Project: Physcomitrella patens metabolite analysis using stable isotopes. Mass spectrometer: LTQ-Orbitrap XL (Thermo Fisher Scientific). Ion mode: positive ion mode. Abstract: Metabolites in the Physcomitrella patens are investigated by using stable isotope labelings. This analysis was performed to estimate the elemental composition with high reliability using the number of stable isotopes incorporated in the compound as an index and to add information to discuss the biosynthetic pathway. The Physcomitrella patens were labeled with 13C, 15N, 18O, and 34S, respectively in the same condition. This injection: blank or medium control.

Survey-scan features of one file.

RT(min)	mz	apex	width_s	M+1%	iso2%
55.28	660.504	5.9e3	23	-	-
55.28	702.552	5.9e3	82	-	-
55.28	642.458	5.8e3	26	-	-
55.28	742.547	5.7e3	74	-	-
55.28	700.500	5.7e3	21	-	-
55.28	426.233	5.6e3	74	-	-
55.28	618.421	5.5e3	18	-	-
55.28	676.390	5.5e3	34	-	-
55.28	504.390	5.3e3	18	-	-
55.28	616.406	5.3e3	90	-	-
55.28	488.395	5.2e3	39	-	-
55.28	702.515	4.8e3	12	-	-
55.28	403.194	4.7e3	29	-	-
55.28	556.333	4.4e3	23	-	-
55.28	576.301	4.4e3	20	-	-
55.32	398.238	8.0e3	77	-	-
55.32	568.457	7.5e3	63	-	-
55.32	496.436	7.1e3	79	-	-
55.32	344.243	6.8e3	28	-	-
55.32	664.390	5.9e3	106	-	-
55.32	188.640	5.8e3	58	-	-
55.32	400.233	5.1e3	39	-	-
55.32	652.390	5.1e3	39	-	-
55.32	188.644	5.1e3	18	-	-
55.32	541.298	4.9e3	44	-	-
55.32	513.267	4.7e3	15	-	-
55.32	712.572	4.4e3	18	-	-
55.36	282.284	1.2e4	15	-	-
55.44	501.219	1.1e4	29	-	-
55.44	638.375	6.7e3	66	-	-
55.44	654.603	6.1e3	58	-	-
55.44	670.562	5.1e3	37	-	-
55.44	550.286	5.0e3	29	-	-
55.44	816.583	5.0e3	16	-	-
55.49	696.614	7.3e3	120	-	-
55.49	426.394	6.7e3	93	-	-
55.49	610.343	5.3e3	51	-	-
55.49	428.301	5.0e3	47	-	-
55.49	456.368	4.4e3	29	-	-
55.49	1147.328	4.2e3	21	-	-
55.49	391.252	3.9e3	24	-	-
55.53	532.312	1.3e4	583	-	-
55.53	658.489	6.6e3	51	-	-
55.53	494.332	6.3e3	125	-	-
55.53	518.369	6.3e3	85	-	-
55.53	372.275	5.8e3	71	-	-
55.53	594.385	5.4e3	27	-	-
55.53	670.598	4.1e3	24	-	-
55.53	479.305	4.1e3	21	-	-
55.62	442.265	5.6e3	23	-	-
55.66	516.390	5.5e3	64	-	-
55.66	588.447	5.3e3	59	-	-
55.71	528.462	1.1e4	109	-	-
55.71	540.426	7.1e3	58	-	-
55.71	122.925	6.4e3	30	-	-
55.71	626.536	6.4e3	62	-	-
55.71	516.281	6.0e3	19	-	-
55.71	542.405	6.0e3	16	-	-
55.71	362.254	5.9e3	27	-	-
55.71	530.296	5.4e3	43	-	-
55.71	674.521	5.4e3	40	-	-
55.71	505.387	5.1e3	19	-	-
55.71	648.359	4.9e3	11	-	-
55.71	461.330	4.6e3	35	-	-
55.71	272.191	4.3e3	22	-	-
55.75	698.557	6.2e3	139	-	-
55.75	542.317	5.5e3	82	-	-
55.80	122.096	8.0e3	224	-	-
55.80	712.536	5.0e3	36	-	-
55.80	386.218	4.0e3	22	-	-
55.84	560.415	5.5e3	35	-	-
55.89	554.478	8.7e3	77	-	-
55.89	598.504	8.4e3	169	-	-
55.89	582.473	8.3e3	46	-	-
55.89	794.513	6.7e3	43	-	-
55.89	712.572	6.2e3	22	-	-
55.89	434.311	5.2e3	40	-	-
55.89	618.348	5.2e3	11	-	-
55.89	686.557	5.1e3	67	-	-
55.89	188.612	4.3e3	24	-	-
55.89	658.364	4.2e3	27	-	-
55.93	540.462	1.2e4	192	-	-
55.93	709.515	9.3e3	159	-	-
55.93	610.577	8.2e3	237	-	-
55.93	491.306	6.2e3	19	-	-
55.93	742.583	5.7e3	46	-	-
55.93	652.588	5.6e3	68	-	-
55.93	618.422	5.5e3	30	-	-
55.93	486.343	5.3e3	55	-	-
55.93	716.567	5.2e3	24	-	-
55.93	442.280	5.0e3	22	-	-
55.93	428.265	5.0e3	35	-	-
55.93	462.234	5.0e3	19	-	-
55.93	600.519	4.9e3	13	-	-
55.93	750.523	4.9e3	49	-	-
55.98	578.389	1.0e4	95	-	-
55.98	459.266	8.9e3	11	-	-
55.98	656.546	7.1e3	93	-	-
55.98	540.302	6.3e3	16	-	-
55.98	612.520	6.0e3	57	-	-
55.98	765.497	5.7e3	22	-	-
55.98	700.572	5.3e3	13	-	-
55.98	376.270	5.1e3	42	-	-
56.02	745.399	9.8e3	54	-	-
56.02	457.194	8.3e3	30	-	-
56.02	475.297	6.4e3	101	-	-
56.02	602.353	5.8e3	136	-	-
56.02	583.549	5.1e3	30	-	-
56.02	556.421	5.1e3	30	-	-
56.02	400.269	4.6e3	27	-	-
56.07	805.264	5.2e3	13	-	-
56.07	582.312	4.0e3	24	-	-
56.16	438.233	4.5e3	24	-	-
56.16	427.378	4.1e3	14	-	-
56.20	458.420	5.8e3	46	-	-
56.29	578.140	5.1e3	16	-	-
56.29	313.162	4.7e3	27	-	-
56.29	728.568	4.5e3	22	-	-
56.34	409.220	1.1e4	35	-	-
56.34	469.204	8.3e3	38	-	-
56.38	571.273	8.1e3	38	-	-
56.38	640.588	6.6e3	38	-	-
56.38	514.374	4.2e3	22	-	-
56.43	596.561	1.0e4	73	-	-
56.43	512.468	4.6e3	22	-	-
56.48	479.262	7.5e3	41	-	-
56.48	495.220	6.8e3	43	-	-
56.52	295.152	1.3e4	57	-	-
56.52	385.183	1.3e4	38	-	-
56.52	395.204	8.7e3	68	-	-
56.52	413.178	8.6e3	41	-	-
56.52	797.162	8.3e3	35	59	-
56.52	365.193	7.3e3	38	-	-
56.52	561.412	6.5e3	46	-	-
56.52	1088.322	6.1e3	51	-	-
56.52	337.162	6.0e3	33	-	-
56.52	602.426	5.8e3	27	-	-
56.52	542.317	5.5e3	22	-	-
56.52	509.309	4.8e3	27	-	-
56.57	483.257	1.6e4	41	-	-
56.57	1013.305	1.5e4	62	73	-
56.57	439.230	1.4e4	41	-	-
56.57	424.254	1.4e4	259	-	-
56.57	497.273	1.3e4	33	-	-
56.57	471.220	1.3e4	30	-	-
56.57	475.376	1.1e4	24	-	-
56.57	541.298	1.1e4	30	-	-
56.57	517.262	1.0e4	44	-	-
56.57	525.304	1.0e4	33	-	-
56.57	553.262	9.5e3	38	-	-
56.57	441.246	9.4e3	35	-	-
56.57	338.217	9.2e3	123	-	-
56.57	1086.323	9.0e3	41	-	-
56.57	628.515	9.0e3	248	-	-
56.57	587.304	8.9e3	35	-	-
56.57	383.204	8.5e3	33	-	-
56.57	541.262	8.4e3	19	-	-
56.57	431.350	8.4e3	33	-	-
56.57	440.410	8.2e3	30	-	-
56.57	474.342	8.1e3	16	-	-
56.57	526.322	8.0e3	245	-	-
56.57	591.423	7.9e3	38	-	-
56.57	510.327	7.5e3	150	-	-
56.57	636.359	7.3e3	51	-	-
56.57	451.268	7.3e3	35	-	-
56.57	527.283	7.3e3	24	-	-
56.57	274.873	7.3e3	16	-	-
56.57	857.203	7.2e3	22	-	-
56.57	597.324	7.2e3	35	-	-
56.57	521.309	7.0e3	27	-	-
56.57	685.436	6.9e3	33	-	-
56.57	406.280	6.8e3	14	-	-
56.57	461.360	6.7e3	30	-	-
56.57	635.449	6.7e3	16	-	-
56.57	498.452	6.7e3	41	-	-
56.57	519.402	6.5e3	35	-	-
56.57	793.245	6.5e3	73	-	-
56.57	304.175	6.4e3	155	-	-
56.57	577.407	6.4e3	27	-	-
56.57	486.291	6.4e3	76	-	-
56.57	407.204	6.3e3	30	-	-
56.57	334.222	6.3e3	57	-	-
56.57	523.251	6.2e3	16	-	-
56.57	698.556	6.0e3	16	-	-
56.57	122.925	5.9e3	16	-	-
56.57	671.361	5.6e3	30	-	-
56.57	498.291	5.5e3	14	-	-
56.57	627.335	5.1e3	27	-	-
56.57	588.504	4.9e3	19	-	-
56.57	521.272	4.9e3	27	-	-
56.61	481.241	1.3e4	38	-	-
56.61	439.194	1.2e4	30	-	-
56.61	469.241	1.0e4	38	-	-
56.61	403.194	1.0e4	35	-	-
56.61	485.272	9.7e3	41	-	-
56.61	537.267	9.4e3	35	-	-
56.61	505.387	9.3e3	35	-	-
56.61	821.539	8.9e3	76	-	-
56.61	351.178	8.3e3	57	-	-
56.61	465.246	7.9e3	65	-	-
